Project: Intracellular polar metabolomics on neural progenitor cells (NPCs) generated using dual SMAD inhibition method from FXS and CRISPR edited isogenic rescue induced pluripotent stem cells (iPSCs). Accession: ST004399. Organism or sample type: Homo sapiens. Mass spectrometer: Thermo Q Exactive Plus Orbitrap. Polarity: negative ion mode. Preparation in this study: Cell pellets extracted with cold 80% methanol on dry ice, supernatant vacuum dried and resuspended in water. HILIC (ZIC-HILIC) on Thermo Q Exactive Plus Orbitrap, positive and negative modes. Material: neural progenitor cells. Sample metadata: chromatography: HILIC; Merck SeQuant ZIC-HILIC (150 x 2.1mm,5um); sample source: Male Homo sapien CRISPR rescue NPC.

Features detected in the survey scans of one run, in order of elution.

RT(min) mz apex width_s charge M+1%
6.57 252.100 1.4e5 5 - -
6.57 312.899 1.4e5 40 - -
6.57 215.093 1.4e5 20 - -
6.57 182.046 1.4e5 10 - -
6.57 162.041 1.3e5 31 - -
6.57 115.029 1.3e5 6 - -
6.57 227.068 1.2e5 3 - -
6.57 220.083 1.2e5 6 - -
6.57 246.099 1.2e5 11 - -
6.57 94.040 1.2e5 6 - -
6.57 282.111 1.1e5 4 - -
6.57 249.089 1.1e5 66 - -
6.57 218.068 1.1e5 9 - -
6.57 240.100 1.1e5 4 - -
6.57 165.040 1.0e5 24 - -
6.57 192.077 1.0e5 7 - -
6.57 231.088 9.5e4 4 - -
6.57 108.032 9.4e4 6 - -
6.57 235.073 9.1e4 6 1 12
6.57 264.100 8.8e4 9 - -
6.57 242.068 8.7e4 16 - -
6.57 279.099 8.5e4 31 - -
6.57 226.084 8.3e4 7 - -
6.57 278.116 8.3e4 6 - -
6.57 236.093 8.3e4 4 - -
6.59 158.045 5.0e5 18 - -
6.59 232.028 8.8e4 73 - -
6.59 204.066 8.1e4 9 - -
6.62 134.051 2.6e5 17 - -
6.62 117.045 1.0e5 26 - -
6.62 447.156 8.5e4 19 1 17
6.64 265.148 3.2e5 83 - -
6.64 134.041 2.9e5 6 - -
6.64 139.006 2.7e5 83 - -
6.64 74.992 2.6e5 27 - -
6.64 203.093 2.0e5 19 - -
6.64 251.101 1.8e5 11 - -
6.64 326.188 1.5e5 81 - -
6.64 153.066 1.2e5 28 - -
6.64 178.072 1.1e5 40 - -
6.64 154.086 8.5e4 7 - -
6.67 173.008 8.8e4 16 - -
6.67 168.049 8.8e4 11 - -
6.67 171.077 8.6e4 10 - -
6.69 135.011 1.5e5 91 - -
6.69 139.003 9.2e4 20 - -
6.69 196.028 9.1e4 16 - -
6.69 229.072 9.1e4 90 - -
6.69 115.052 8.4e4 6 - -
6.69 288.022 7.2e5 11 - -
6.71 133.051 8.3e5 7 - -
6.71 134.051 2.6e5 20 - -
6.71 128.009 1.9e5 11 - -
6.71 174.022 1.1e5 44 - -
6.71 172.046 1.1e5 11 - -
6.71 289.021 9.8e4 9 - -
6.71 117.054 8.9e4 16 - -
6.71 294.179 8.4e4 61 - -
6.74 96.984 2.5e5 108 - -
6.74 166.017 2.2e5 84 - -
6.74 94.982 1.8e5 9 - -
6.74 167.057 1.6e5 86 - -
6.74 133.997 9.9e4 17 - -
6.74 182.046 9.6e4 6 - -
6.74 156.066 8.6e4 16 - -
6.76 114.050 2.0e5 10 - -
6.76 114.060 1.3e5 7 - -
6.76 367.118 1.2e5 36 1 15
6.76 117.045 8.5e4 7 - -
6.76 317.112 8.3e4 12 - -
6.76 383.123 1.6e5 10 1 19
6.76 514.285 8.2e4 31 1 37
6.78 151.060 5.9e5 14 - -
6.78 134.041 2.9e5 11 - -
6.78 202.048 2.2e5 13 - -
6.78 432.009 1.3e5 11 1 18
6.78 118.004 1.3e5 21 - -
6.78 413.999 9.1e4 13 1 17
6.78 118.021 8.8e4 26 - -
6.79 391.155 1.0e5 14 1 18
6.81 120.019 2.4e5 11 - -
6.81 135.066 2.3e5 30 - -
6.81 76.003 2.1e5 9 - -
6.81 205.072 1.8e5 20 - -
6.81 129.055 1.5e5 96 - -
6.81 178.050 1.3e5 50 - -
6.81 163.039 1.2e5 23 - -
6.81 132.029 1.1e5 20 - -
6.81 78.973 1.1e5 6 - -
6.81 204.066 9.0e4 16 - -
6.83 103.002 1.6e5 46 - -
6.83 193.090 1.3e5 26 - -
6.83 218.103 1.3e5 48 - -
6.83 153.055 1.0e5 31 - -
6.83 132.041 9.7e4 13 - -
6.85 77.968 4.5e5 165 - -
6.85 170.081 1.3e5 36 - -
6.85 197.093 1.1e5 53 - -
6.88 74.992 2.5e5 6 - -
6.88 137.986 1.0e5 38 - -
6.88 221.154 9.4e4 77 - -
6.88 177.041 9.0e4 24 - -
6.88 128.932 8.4e4 7 - -
6.88 181.061 8.4e4 10 - -
6.90 78.966 3.8e5 117 - -
6.90 390.065 1.0e5 17 1 13
6.90 192.066 1.0e5 7 - -
6.90 136.990 9.9e4 31 - -
6.90 208.061 9.2e4 10 - -
6.90 366.053 8.3e4 27 - -
6.93 206.030 1.1e5 19 - -
6.93 164.071 1.0e5 21 - -
6.95 134.041 2.9e5 7 - -
6.95 253.086 2.0e5 16 1 6
6.95 198.088 1.3e5 19 - -
6.95 134.096 1.1e5 36 - -
6.95 134.972 9.9e4 31 - -
6.95 95.009 8.3e4 9 - -
6.95 468.042 1.2e5 16 1 23
6.97 156.943 4.5e5 71 - -
6.97 110.974 2.2e5 90 - -
6.97 191.093 1.8e5 38 - -
6.97 158.035 1.5e5 17 - -
6.97 169.051 1.4e5 23 - -
6.97 149.071 1.4e5 13 - -
6.97 188.093 1.2e5 20 - -
6.97 215.067 1.1e5 17 - -
6.97 182.046 1.1e5 13 - -
6.97 217.072 1.0e5 17 - -
6.97 185.111 1.0e5 10 - -
6.97 143.070 9.2e4 17 - -
6.97 154.086 8.6e4 16 - -
6.97 164.034 8.5e4 24 - -
7.00 203.093 1.5e5 18 - -
7.00 132.041 1.1e5 17 - -
7.00 195.077 1.0e5 14 - -
7.02 134.041 2.7e5 11 - -
7.02 133.991 9.3e4 17 - -
7.02 133.997 9.2e4 10 - -
7.02 144.037 8.8e4 9 - -
7.04 104.024 1.0e5 6 - -
7.07 348.087 3.7e5 10 1 16
7.07 94.003 1.5e5 19 - -
7.07 267.093 1.3e5 4 - -
7.07 156.066 9.6e4 13 - -
7.07 156.951 8.8e4 20 - -
7.09 378.134 1.4e5 9 1 11
7.09 172.949 1.3e5 20 - -
7.12 103.998 1.5e5 43 - -
7.12 148.990 1.3e5 10 - -
7.12 94.992 1.2e5 27 - -
7.12 171.102 1.1e5 20 - -
7.12 137.071 1.0e5 19 - -
7.12 245.114 8.8e4 23 - -
7.12 146.024 8.7e4 6 - -
7.14 87.007 8.3e5 34 - -
7.14 308.995 1.5e5 13 - -
7.14 171.077 1.3e5 24 - -
7.14 163.049 1.2e5 26 - -
7.14 115.014 1.1e5 16 - -
7.14 84.019 1.0e5 13 - -
7.14 132.029 9.8e4 9 - -
7.14 180.033 9.7e4 11 - -
7.14 137.046 9.7e4 7 - -
7.14 117.054 8.9e4 13 - -
7.16 120.065 5.6e5 98 - -
7.16 386.973 2.3e5 13 1 17
7.16 239.003 1.3e5 13 - -
7.16 155.009 1.3e5 14 - -
7.16 162.077 1.2e5 24 - -
7.16 114.027 1.2e5 27 - -
7.16 153.030 9.8e4 11 - -
7.17 290.088 1.9e5 11 1 10
7.19 74.992 2.6e5 6 - -
7.19 191.057 1.8e5 46 - -
7.19 95.013 1.7e5 36 - -
7.19 213.078 1.1e5 19 - -
7.19 215.056 9.4e4 30 - -
7.19 95.060 9.4e4 16 - -
7.19 403.556 8.7e4 12 - -
7.21 134.035 8.7e5 23 - -
7.21 105.045 7.8e5 27 - -
7.21 80.915 6.8e5 6 - -
7.21 141.018 5.6e5 46 - -
7.21 165.018 1.9e5 71 - -
7.21 150.030 1.8e5 23 - -
7.21 123.901 1.7e5 11 - -
7.21 164.082 1.7e5 19 - -
7.21 176.082 1.4e5 9 - -
7.21 165.040 1.2e5 10 - -
7.21 149.035 1.1e5 26 - -
7.21 188.093 1.1e5 11 - -
7.21 151.061 1.1e5 9 - -
7.21 218.068 1.1e5 11 - -
7.21 162.030 1.1e5 9 - -
7.21 162.041 1.0e5 16 - -
7.21 149.071 9.9e4 14 - -
7.21 180.077 9.5e4 10 - -
7.21 139.003 9.4e4 13 - -
7.21 144.037 9.2e4 9 - -
7.21 122.043 9.1e4 10 - -
7.21 185.111 8.6e4 10 - -
7.23 90.970 3.3e5 100 - -
7.23 196.074 2.2e5 10 - -
7.23 134.959 1.3e5 28 - -
7.23 256.059 8.4e4 11 - -
7.26 260.980 1.3e5 11 - -
7.26 346.879 9.6e4 9 - -
7.26 78.958 9.5e4 19 - -
7.28 257.819 4.0e5 5 - -
7.28 259.816 1.7e5 4 - -
7.28 76.003 1.5e5 21 - -
7.28 228.000 1.1e5 13 - -
7.28 297.823 9.7e4 6 - -
7.28 102.026 9.2e4 17 - -
7.28 272.944 8.9e4 7 - -
7.28 208.061 8.7e4 9 - -
7.29 255.822 4.0e5 4 - -
7.31 74.992 3.0e5 14 - -
7.31 330.862 2.2e5 10 1 16
7.31 211.001 1.4e5 14 - -
7.31 146.024 8.2e4 11 - -
7.31 332.860 2.5e5 11 - -
7.33 258.982 1.4e5 13 - -
7.33 140.045 1.2e5 11 - -
7.33 251.105 1.0e5 23 - -
7.33 178.072 9.6e4 23 - -
7.33 255.882 8.8e4 9 - -
7.35 252.884 7.7e5 9 - -
7.35 254.882 7.0e5 11 - -
7.35 173.008 3.2e5 16 - -
7.35 167.836 2.0e5 9 - -
7.35 201.801 1.6e5 10 - -
7.35 257.939 1.2e5 11 - -
7.35 171.831 1.2e5 13 - -
7.36 253.884 9.3e4 7 - -
7.38 199.804 5.3e5 11 - -
7.38 228.993 5.0e5 14 - -
7.38 378.098 4.7e5 7 1 14
7.38 293.176 3.8e5 13 - -
7.38 155.910 3.7e5 9 - -
7.38 212.928 3.4e5 29 - -
7.38 157.907 3.0e5 9 - -
7.38 169.833 2.4e5 17 - -
7.38 134.053 1.8e5 6 - -
7.38 328.169 1.6e5 9 1 18
7.38 283.030 1.4e5 5 - -
7.38 170.832 1.4e5 16 - -
7.38 134.017 1.3e5 31 - -
7.38 226.012 1.2e5 10 - -
7.38 215.056 9.8e4 6 - -
7.38 172.829 9.5e4 7 - -
7.38 153.055 8.9e4 11 - -
7.38 305.045 1.6e5 9 - -
7.38 232.901 1.5e5 9 - -
7.40 132.867 7.8e5 36 - -
7.40 134.864 4.8e5 23 - -
7.40 230.904 3.1e5 9 - -
7.40 260.998 3.0e5 7 - -
7.40 136.890 2.4e5 19 - -
7.40 136.862 2.3e5 33 - -
7.40 167.833 2.2e5 24 - -
7.40 170.023 1.4e5 27 - -
7.40 182.824 1.4e5 6 - -
7.40 195.077 9.2e4 9 - -
7.40 183.076 8.6e4 7 - -
7.40 168.835 8.3e4 13 - -
7.41 262.996 3.3e5 6 - -
7.42 163.839 8.1e5 24 - -
7.42 87.007 7.2e5 16 - -
7.42 134.894 7.0e5 31 - -
7.42 165.836 6.8e5 27 - -
7.42 211.931 5.8e5 19 1 14
7.42 166.834 5.2e5 24 - -
7.42 136.876 2.6e5 14 - -
7.42 168.831 2.4e5 23 - -
7.42 146.035 1.9e5 9 - -
7.42 130.956 1.7e5 16 - -
7.42 337.898 1.6e5 21 - -
7.42 152.046 1.6e5 13 - -
7.45 185.082 1.8e5 17 - -
7.45 138.030 1.8e5 9 - -
7.45 210.938 1.7e5 17 - -
7.45 174.838 1.4e5 9 - -
7.45 371.009 9.3e4 10 - -
7.45 140.871 9.3e4 11 - -
7.45 378.152 4.4e5 9 - -
7.47 363.023 6.9e5 11 1 16
7.47 138.874 3.3e5 10 - -
7.47 418.112 2.1e5 10 - -
7.47 150.041 1.9e5 172 - -
7.48 362.027 1.7e5 11 - -
7.48 371.137 1.2e5 11 1 29
7.48 223.028 9.8e4 11 - -
7.50 94.003 2.2e5 6 - -
7.50 154.915 1.3e5 13 - -
7.50 96.055 1.2e5 6 - -
7.50 92.959 1.1e5 7 - -
7.50 152.883 1.0e5 11 - -
7.50 178.050 9.0e4 6 - -
7.50 445.158 1.2e5 11 1 15
7.52 267.035 1.7e5 11 - -
7.52 286.049 1.7e5 13 - -
7.52 287.042 1.4e5 13 - -
7.52 408.899 1.3e5 16 - -
7.52 156.042 1.3e5 17 - -
7.52 348.087 1.1e5 13 - -
7.52 130.893 1.0e5 14 - -
7.52 247.061 9.7e4 16 - -
7.52 320.092 1.5e5 11 1 16
7.52 441.000 1.2e5 16 1 36
7.54 207.068 2.0e5 14 - -
7.54 221.049 1.1e5 11 - -
7.54 192.889 1.1e5 7 - -
7.57 190.892 1.7e5 14 - -
7.57 312.899 1.3e5 13 - -
7.57 110.898 1.0e5 9 - -
7.59 144.869 7.3e5 11 - -
7.59 96.921 3.4e5 17 - -
7.59 365.889 2.1e5 13 - -
7.59 174.946 1.9e5 11 - -
7.59 348.876 1.4e5 10 1 33
7.59 108.901 1.3e5 19 - -
7.59 344.077 1.2e5 20 - -
7.59 126.902 1.1e5 10 - -
7.59 328.062 1.1e5 10 1 19
7.59 180.033 9.3e4 6 - -
7.59 138.030 9.1e4 6 - -
7.60 412.825 9.0e4 11 1 29
7.61 292.892 8.9e5 11 - -
7.61 146.866 7.9e5 13 - -
7.61 198.954 6.8e5 14 - -
7.61 370.869 6.6e5 10 1 29
7.61 346.891 4.0e5 14 1 16
7.61 126.935 3.7e5 34 - -
7.61 78.958 3.3e5 14 - -
7.61 248.054 2.8e5 16 - -
7.61 196.065 2.7e5 16 - -
7.61 148.863 2.6e5 11 - -
7.61 110.925 2.4e5 21 - -
7.61 112.922 1.9e5 20 - -
7.61 293.891 1.6e5 13 - -
7.61 508.813 1.3e5 10 1 36
7.61 352.858 9.4e4 9 1 19
7.61 484.880 8.4e4 16 1 38
7.62 246.057 7.4e5 16 - -
7.62 430.836 2.0e5 10 - -
7.62 442.867 1.8e5 12 1 30
7.62 294.888 1.3e5 11 - -
7.64 290.088 8.4e5 10 1 13
7.64 234.921 6.8e5 16 - -
7.64 332.916 6.0e5 18 1 16
7.64 158.045 5.2e5 11 - -
7.64 268.902 5.0e5 15 - -
7.64 279.039 4.2e5 16 - -
7.64 366.886 4.0e5 13 1 24
7.64 103.002 3.5e5 16 - -
7.64 306.077 3.4e5 13 1 15
7.64 346.879 3.3e5 10 1 20
7.64 326.065 3.2e5 9 1 10
7.64 311.902 2.4e5 12 - -
7.64 197.957 2.2e5 13 - -
7.64 135.030 2.2e5 11 - -
7.64 259.921 2.2e5 17 1 12
7.64 407.902 1.9e5 15 - -
7.64 252.942 1.7e5 10 - -
7.64 260.918 1.6e5 17 - -
7.64 396.865 1.5e5 16 - -
7.64 281.036 1.2e5 20 - -
7.64 132.048 1.0e5 10 - -
7.64 424.856 8.3e4 11 1 22
7.64 336.899 6.0e5 20 - -
7.64 257.925 3.3e5 17 - -
7.64 510.877 8.4e4 14 - -
7.66 276.932 8.5e5 18 - -
7.66 329.923 3.3e5 19 - -
7.66 121.032 3.2e5 21 - -
7.66 275.935 2.3e5 17 - -
7.66 270.899 2.0e5 16 - -
7.66 277.931 1.5e5 19 - -
7.66 120.028 1.4e5 14 - -
7.66 187.097 1.2e5 21 - -
7.66 344.110 1.0e5 7 - -
7.66 169.061 1.0e5 10 - -
7.66 315.905 1.0e5 19 - -
7.66 270.798 9.7e4 4 - -
7.66 278.929 8.7e4 19 - -
7.67 287.912 7.0e5 18 - -
7.67 289.909 2.7e5 19 - -
7.67 290.906 1.9e5 16 - -
7.67 378.098 1.8e5 14 - -
7.67 318.010 9.9e4 9 - -
7.69 105.018 8.0e5 37 - -
7.69 319.007 3.6e5 6 1 16
7.69 311.912 3.1e5 20 - -
7.69 239.077 2.9e5 14 1 6
7.69 132.041 2.8e5 30 - -
7.69 171.077 2.1e5 47 - -
7.69 230.904 2.0e5 3 - -
7.69 133.045 1.5e5 29 - -
